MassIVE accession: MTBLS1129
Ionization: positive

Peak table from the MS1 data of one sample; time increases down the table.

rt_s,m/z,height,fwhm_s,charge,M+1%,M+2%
185,427.482,6.5e3,3,2,48,-
185,652.412,4.3e4,2,1,21,-
185,336.166,2.9e4,2,1,29,-
185,491.260,1.0e4,2,3,98,-
186,423.572,2.9e4,2,3,66,-
186,505.592,1.2e4,2,3,80,-
186,634.855,9.2e3,2,-,-,-
186,559.838,6.7e3,3,2,79,-
186,486.587,2.0e4,2,3,77,-
186,590.819,1.2e4,2,2,54,-
187,651.325,3.6e4,2,3,92,-
187,548.053,2.8e4,2,-,-,-
187,547.804,2.3e4,2,2,85,-
187,243.206,1.5e4,2,-,-,-
187,548.553,8.4e3,2,-,-,-
187,730.059,7.7e3,2,3,137,-
187,498.483,7.6e3,2,-,-,-
187,498.231,7.5e3,2,2,55,-
187,547.798,1.9e4,3,2,102,-
187,726.338,1.0e4,4,2,76,-
187,556.323,3.3e4,2,3,84,-
187,326.828,1.8e4,2,3,54,-
187,680.360,7.5e3,2,-,-,-
187,940.511,6.6e3,2,1,53,-
188,489.732,1.2e4,2,2,51,-
188,520.263,7.6e3,2,-,-,-
188,279.092,7.8e3,19,-,-,-
189,696.437,3.0e4,2,1,27,6
189,701.391,1.5e4,2,-,-,-
189,273.166,1.4e4,3,-,-,-
189,348.722,7.2e3,2,2,36,-
189,351.200,6.3e3,2,-,-,-
189,340.209,6.3e3,2,2,39,-
189,545.255,1.9e4,2,1,8,-
189,545.004,1.5e4,2,2,76,-
189,726.668,9.2e3,2,3,81,-
189,217.107,7.6e3,3,-,-,-
190,239.088,3.1e4,3,1,9,-
190,599.999,7.1e3,2,-,-,-
190,394.196,1.2e4,2,1,28,-
190,220.096,8.6e3,2,-,-,-
190,272.933,8.1e3,10,-,-,-
190,521.018,7.4e3,3,-,-,-
190,520.771,7.0e3,2,2,60,-
190,182.435,1.9e4,1,-,-,-
190,204.105,2.2e4,2,1,12,-
191,477.303,2.2e4,2,2,58,-
191,241.105,6.4e3,3,-,-,-
191,740.462,2.2e4,2,1,32,-
191,229.139,1.4e4,3,-,-,-
191,745.416,1.2e4,2,-,-,-
191,600.320,1.0e4,1,3,88,-
191,370.735,9.9e3,2,2,33,-
192,581.324,2.2e4,2,2,61,-
192,690.704,1.9e4,2,3,104,-
192,608.627,7.1e3,2,3,96,-
192,286.227,3.1e4,2,-,-,-
192,626.861,1.2e4,2,1,30,-
193,430.242,3.2e4,2,1,22,-
194,112.978,1.1e4,104,-,-,-
194,576.826,3.8e4,2,-,-,-
194,767.756,2.3e4,3,3,131,-
194,768.422,2.0e4,2,-,-,-
194,784.488,1.7e4,2,1,34,-
194,392.750,1.1e4,2,2,40,-
194,618.971,1.1e4,2,1,26,-
194,585.805,1.0e4,3,2,43,-
194,401.262,9.5e3,2,2,36,-
194,585.560,9.0e3,3,2,84,-
194,689.902,7.7e3,2,-,-,-
194,403.740,7.0e3,2,2,41,-
194,619.636,6.6e3,2,-,-,-
194,156.041,9.3e3,128,-,-,-
194,775.083,6.3e3,2,3,133,-
194,780.736,6.2e3,3,3,80,-
195,272.933,7.7e3,6,-,-,-
195,431.709,7.2e3,2,2,64,-
195,165.046,6.7e3,127,-,-,-
195,97.992,4.5e4,125,-,-,-
196,427.884,3.4e4,2,3,73,-
196,633.341,3.2e4,2,2,57,-
196,641.322,3.0e4,2,2,59,-
196,563.808,1.1e4,2,1,21,-
196,652.317,6.8e3,2,-,-,-
196,259.203,2.3e4,2,1,15,-
196,203.063,1.1e4,4,-,-,-
196,660.296,7.7e3,2,2,61,-
196,440.532,7.0e3,2,3,83,-
196,422.557,6.3e3,2,-,-,-
196,644.332,6.1e3,2,2,53,-
196,718.029,4.0e4,2,3,111,-
196,548.512,1.2e4,2,2,38,-
196,733.065,6.5e3,2,3,128,-
196,423.276,1.6e4,2,2,36,-
196,828.515,1.3e4,2,1,30,-
196,414.761,1.2e4,2,2,41,-
196,548.262,1.1e4,2,2,85,-
196,425.751,1.0e4,2,-,-,-
196,730.677,1.0e4,2,3,89,-
196,833.468,8.4e3,2,1,41,-
196,683.012,6.2e3,2,3,118,-
197,553.779,1.1e4,3,-,-,-
197,553.535,9.8e3,2,2,79,-
197,149.044,6.9e3,2,-,-,-
198,299.109,3.0e4,2,1,10,-
198,471.942,9.8e3,2,3,86,-
198,406.654,9.0e3,2,2,36,-
198,732.388,8.7e3,2,2,51,-
198,741.707,4.8e4,2,3,118,-
198,566.270,1.8e4,2,-,-,-
198,566.017,1.5e4,2,2,83,-
198,754.357,1.1e4,2,3,137,-
198,748.872,7.3e3,2,1,33,-
198,512.766,6.5e3,2,-,-,-
199,445.290,2.0e4,2,2,44,-
199,645.656,1.2e4,2,3,109,-
199,749.375,1.1e4,2,-,-,-
199,872.541,1.1e4,2,1,38,-
199,910.387,1.1e4,4,-,-,-
199,683.044,7.8e3,3,-,-,-
199,877.492,7.3e3,2,-,-,-
199,744.683,4.5e4,4,-,-,-
199,819.048,4.3e4,4,-,-,-
199,819.153,4.3e4,4,-,-,-
199,744.863,3.7e4,2,-,-,-
199,910.056,3.3e4,3,-,-,-
199,909.942,3.0e4,4,-,-,-
199,819.352,2.8e4,3,-,-,-
199,909.834,2.6e4,4,3,90,-
199,910.279,1.9e4,3,-,-,-
199,666.852,1.8e4,3,2,67,-
199,745.051,1.6e4,3,-,-,-
199,436.773,1.3e4,2,2,40,-
199,447.763,1.3e4,2,-,-,-
199,822.951,7.0e3,3,-,-,-
199,682.879,1.5e4,4,-,-,-
199,576.325,7.9e3,2,3,59,-
200,185.114,3.6e4,2,-,-,-
200,743.394,2.1e4,2,3,120,-
200,769.158,1.9e4,3,-,-,-
200,591.642,9.2e3,2,3,110,-
200,247.086,8.0e3,3,-,-,-
200,650.975,7.3e3,3,-,-,-
200,651.213,6.1e3,3,-,-,-
200,611.977,1.7e4,2,3,103,-
200,689.016,1.5e4,2,3,101,-
200,705.309,1.3e4,3,-,-,-
200,769.521,8.4e3,3,-,-,-
201,467.301,2.6e4,2,2,46,-
201,458.788,1.2e4,2,2,51,-
201,916.567,9.2e3,2,1,47,-
201,536.280,2.5e4,2,2,65,-
201,240.150,2.3e4,2,1,15,-
201,469.779,1.5e4,3,2,44,-
201,846.170,1.2e4,5,-,-,-
201,279.096,8.1e3,2,-,-,-
201,939.742,6.3e3,3,3,197,-
202,846.068,1.5e4,5,-,-,-
202,939.954,1.2e4,6,-,-,-
202,939.847,9.5e3,3,3,93,-
202,940.177,9.0e3,4,-,-,-
202,639.025,8.9e3,2,3,104,-
202,675.329,7.5e3,2,3,102,-
202,942.892,8.2e3,3,-,-,-
202,940.292,6.9e3,5,-,-,-
203,998.691,1.0e4,4,-,-,-
203,480.804,1.0e4,2,2,45,-
203,694.914,6.5e3,2,2,46,-
203,489.315,3.0e4,2,2,44,-
203,491.791,1.5e4,3,2,50,-
203,940.061,9.0e3,4,-,-,-
203,830.359,6.3e4,3,-,-,-
203,726.914,2.3e4,2,-,-,-
203,692.134,2.2e4,3,-,-,-
203,692.301,2.0e4,3,-,-,-
203,726.663,1.4e4,2,2,143,-
203,727.417,9.9e3,2,-,-,-
203,834.256,9.4e3,3,-,-,-
203,960.593,7.9e3,2,1,48,-
203,755.514,7.8e3,3,-,-,-
203,589.321,6.2e3,2,-,-,-
204,830.460,6.1e4,3,-,-,-
204,755.060,5.3e4,3,-,-,-
204,830.560,5.1e4,3,-,-,-
204,922.507,4.8e4,3,-,-,-
204,922.618,4.5e4,3,-,-,-
204,830.660,3.7e4,3,-,-,-
204,922.395,3.7e4,3,3,103,-
204,755.240,3.0e4,2,-,-,-
204,922.842,2.7e4,3,-,-,-
204,830.760,2.5e4,3,-,-,-
204,830.862,1.7e4,3,-,-,-
204,922.953,1.7e4,3,-,-,-
204,926.721,8.7e3,2,-,-,-
204,926.833,8.0e3,3,-,-,-
204,736.398,7.0e3,3,2,46,-
204,926.609,6.6e3,2,3,107,-
204,754.963,5.4e4,3,-,-,-
204,830.960,8.3e3,3,-,-,-
204,744.420,9.2e3,2,2,118,-
